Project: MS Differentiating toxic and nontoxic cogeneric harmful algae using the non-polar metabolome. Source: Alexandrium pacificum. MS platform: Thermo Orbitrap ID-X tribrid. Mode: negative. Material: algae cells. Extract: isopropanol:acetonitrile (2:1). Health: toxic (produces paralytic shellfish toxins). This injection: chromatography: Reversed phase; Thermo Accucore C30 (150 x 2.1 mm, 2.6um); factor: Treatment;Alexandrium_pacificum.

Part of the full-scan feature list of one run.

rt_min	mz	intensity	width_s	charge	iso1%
5.12	649.454	1.2e6	4	-	-
5.15	729.512	8.1e5	6	1	46
5.16	774.465	1.0e6	4	1	40
5.17	660.488	2.4e6	4	1	39
5.18	691.563	1.7e6	5	1	44
5.18	1012.710	1.7e6	5	1	64
5.18	805.668	7.8e5	6	1	47
5.22	717.579	1.5e7	5	1	47
5.22	785.566	9.3e5	5	1	46
5.22	686.503	9.2e5	7	1	39
5.22	695.503	7.6e5	4	1	46
5.23	642.531	9.5e5	5	1	37
5.24	775.550	1.0e6	5	1	55
5.25	581.526	1.8e7	4	1	35
5.25	679.496	1.1e7	5	1	41
5.25	678.500	2.8e6	5	-	-
5.25	950.673	8.1e5	4	1	68
5.26	635.489	1.8e6	3	1	39
5.27	668.547	1.8e7	4	1	43
5.27	1253.974	8.4e5	5	1	75
5.28	790.561	5.8e6	5	1	43
5.28	826.569	1.3e6	4	1	49
5.28	736.535	8.2e5	5	1	48
5.28	747.484	7.7e5	7	1	47
5.28	658.518	7.6e5	4	1	48
5.29	782.525	1.2e6	5	1	46
5.29	1544.021	1.1e6	4	1	123
5.29	953.528	9.0e7	6	1	72
5.29	956.530	5.9e6	6	1	42
5.30	1021.517	1.5e6	6	1	74
5.31	1862.061	2.1e6	3	1	160
5.33	816.576	1.1e7	6	1	48
5.33	705.512	7.9e5	5	1	41
5.36	1594.036	1.1e6	4	1	118
5.36	694.563	8.2e5	4	1	36
5.37	608.526	5.1e6	4	1	38
5.37	717.579	2.6e6	4	1	48
5.38	570.510	5.9e6	4	1	33
5.39	729.512	1.1e7	7	1	46
5.39	728.516	2.8e6	6	-	-
5.39	1326.012	1.7e6	4	1	97
5.39	675.476	1.1e6	5	1	49
5.40	685.505	8.4e6	4	1	44
5.41	626.536	1.3e6	5	1	43
5.41	481.427	1.1e6	4	1	30
5.41	1610.031	8.5e5	4	1	117
5.41	969.523	3.4e7	5	1	74
5.41	972.525	2.1e6	4	1	36
5.41	968.540	1.3e6	3	-	-
5.44	801.574	4.0e6	5	1	48
5.44	983.539	3.8e6	7	1	73
5.44	1041.582	2.3e6	6	1	73
5.44	1291.884	2.1e6	4	1	100
5.45	711.521	4.3e6	5	1	47
5.45	691.599	1.2e6	5	1	49
5.46	967.545	3.6e6	5	1	63
5.46	701.492	8.8e5	5	1	59
5.47	717.615	7.5e5	5	1	55
5.48	755.528	5.0e6	6	1	50
5.48	754.531	1.2e6	6	-	-
5.49	951.513	1.5e6	4	1	68
5.50	837.568	2.6e6	4	1	56
5.52	881.575	7.4e5	5	1	74
5.53	790.561	1.4e6	6	1	49
5.56	884.564	8.0e5	5	1	41
5.57	816.576	1.1e7	5	1	47
5.58	731.594	4.1e6	4	1	46
5.58	801.565	9.8e5	5	1	47
5.59	967.544	2.2e6	4	1	77
5.60	629.480	6.6e6	4	1	38
5.60	953.529	1.7e6	4	1	65
5.60	628.484	1.6e6	4	1	21
5.60	1153.943	8.5e5	3	1	70
5.64	1020.676	1.2e6	7	1	72
5.65	952.688	2.2e7	6	1	63
5.65	682.563	4.2e6	6	1	47
5.66	655.496	4.6e6	5	1	41
5.66	654.500	1.2e6	6	-	-
5.68	525.501	1.8e7	6	1	37
5.68	830.592	1.6e6	4	1	52
5.68	1006.002	1.2e6	5	1	62
5.69	551.517	2.9e6	4	1	35
5.69	515.472	7.8e5	4	1	29
5.71	777.600	1.9e6	4	1	45
5.72	1464.042	1.7e6	3	1	113
5.72	893.508	9.2e5	4	1	67
5.76	848.348	7.7e5	4	1	40
5.77	1922.082	6.9e6	5	1	143
5.77	986.541	4.2e6	11	1	40
5.77	973.512	8.4e5	6	1	65
5.77	983.539	6.6e7	11	1	74
5.77	1097.518	3.4e6	4	1	85
5.78	1051.527	5.6e6	5	1	73
5.82	610.541	1.7e6	6	1	47
5.83	731.594	2.2e6	6	1	44
5.87	682.563	1.2e6	4	1	46
5.88	680.515	7.9e5	5	-	-
5.88	1018.530	7.6e5	4	1	73
5.89	681.512	3.3e6	5	1	41
5.90	158.975	3.5e6	7	-	-
5.90	1075.713	7.6e5	4	1	72
5.91	838.307	1.4e6	6	1	41
5.92	830.592	7.5e5	5	1	54
5.95	909.503	1.6e6	4	1	71
6.13	681.512	1.0e6	6	1	41
6.13	612.557	2.2e7	4	1	40
6.13	680.544	3.6e6	5	1	39
6.13	726.534	3.0e6	5	1	44
6.13	602.528	1.4e6	4	1	39
6.15	830.592	2.4e6	5	1	51
6.17	818.592	1.3e6	5	1	47
6.18	609.557	1.6e7	5	1	41
6.18	723.535	2.1e6	5	1	49
6.18	677.545	1.3e6	6	1	42
6.18	1576.131	8.2e5	4	1	100
6.19	1011.570	1.7e7	6	1	73
6.19	696.578	1.6e6	5	1	52
6.20	933.683	1.1e6	6	1	63
6.20	1079.559	1.0e6	4	1	85
6.20	1014.572	9.7e5	6	1	46
6.20	810.556	8.1e5	3	1	37
6.22	927.550	8.1e5	4	1	69
6.27	928.689	2.4e6	4	1	63
6.30	1055.478	1.8e6	4	1	71
6.31	987.490	2.1e7	4	1	74
6.32	757.543	1.6e6	5	1	44
6.32	1004.488	7.6e5	4	1	41
6.37	745.610	2.3e6	4	1	44
6.42	1073.697	2.5e6	4	1	66
6.44	1011.570	1.6e7	4	1	76
6.44	833.652	9.4e5	4	1	60
6.44	1014.572	9.4e5	6	1	48
6.45	657.512	6.7e6	3	1	37
6.45	656.515	1.5e6	4	-	-
6.46	1075.713	6.7e6	3	1	69
6.47	710.594	1.1e6	4	1	40
6.49	682.531	2.1e6	5	-	-
6.49	639.520	1.3e6	4	1	42
6.50	553.531	1.8e7	4	1	37
6.50	683.527	8.6e6	5	1	43
6.50	765.568	1.2e6	4	1	52
6.50	925.693	1.1e6	5	1	57
6.50	875.677	1.0e6	7	1	69
6.50	809.575	8.0e5	4	1	48
6.51	579.547	3.5e6	3	1	37
6.51	775.646	2.9e6	4	1	48
6.52	917.631	3.5e6	3	1	60
6.52	1016.741	3.1e6	3	1	66
6.52	623.573	2.2e6	3	1	39
6.52	675.666	8.7e5	4	1	53
6.52	801.662	7.7e5	4	1	58
6.53	709.543	7.5e5	4	1	56
6.54	1281.832	1.0e6	4	1	66
6.55	1017.501	1.2e6	4	1	73
6.56	1336.765	1.5e6	4	1	75
6.61	1175.745	7.8e5	4	1	76
6.62	158.975	1.9e6	3	-	-
6.62	866.339	1.1e6	4	1	49
6.65	1350.781	2.1e6	3	1	76
6.66	1125.762	9.8e5	3	1	76
6.67	1075.713	2.8e7	3	1	69
6.67	1143.701	7.6e5	3	1	68
6.68	1101.729	1.3e6	4	1	78
6.70	975.682	1.2e6	3	1	57
6.70	834.641	1.1e6	3	1	53
6.73	956.720	3.5e7	4	1	62
6.73	1024.708	1.3e6	4	1	62
6.73	637.589	1.6e7	3	1	41
6.73	705.576	1.1e6	3	1	43
6.74	1103.745	2.3e6	3	1	68
6.74	1099.746	8.0e5	3	1	70
6.75	1003.713	8.5e5	3	1	54
6.76	801.662	1.0e6	4	1	56
6.77	1075.746	1.2e6	3	1	73
6.78	834.641	1.1e6	4	1	64
6.82	1125.762	5.9e6	4	1	76
6.83	803.677	2.6e6	3	1	51
6.83	829.693	1.1e6	3	1	53
6.84	685.543	3.5e6	3	1	36
6.84	1025.730	1.7e6	3	1	78
6.84	684.547	8.2e5	3	-	-
6.85	581.562	2.8e6	3	1	36
6.86	1103.744	1.4e7	4	1	69
6.87	1129.760	1.1e6	4	1	68
6.87	1027.725	7.7e5	7	-	-
6.89	1003.713	4.1e6	4	1	55
6.92	853.693	1.1e6	6	1	56
6.94	158.975	1.1e6	4	-	-
6.94	894.370	9.7e5	4	1	47
6.98	884.720	1.3e6	4	1	58
7.01	1066.807	1.2e6	3	1	79
7.03	1053.762	5.0e6	4	1	70
7.05	1079.778	1.7e6	4	1	71
7.05	654.604	9.4e5	3	1	43
7.07	1205.825	1.2e6	4	1	80
7.08	1054.806	1.6e6	4	1	65
7.09	1080.822	2.7e6	7	1	67
7.09	1031.745	2.2e6	3	1	56
7.09	831.636	1.8e6	4	1	56
7.15	1094.838	2.7e6	4	1	70
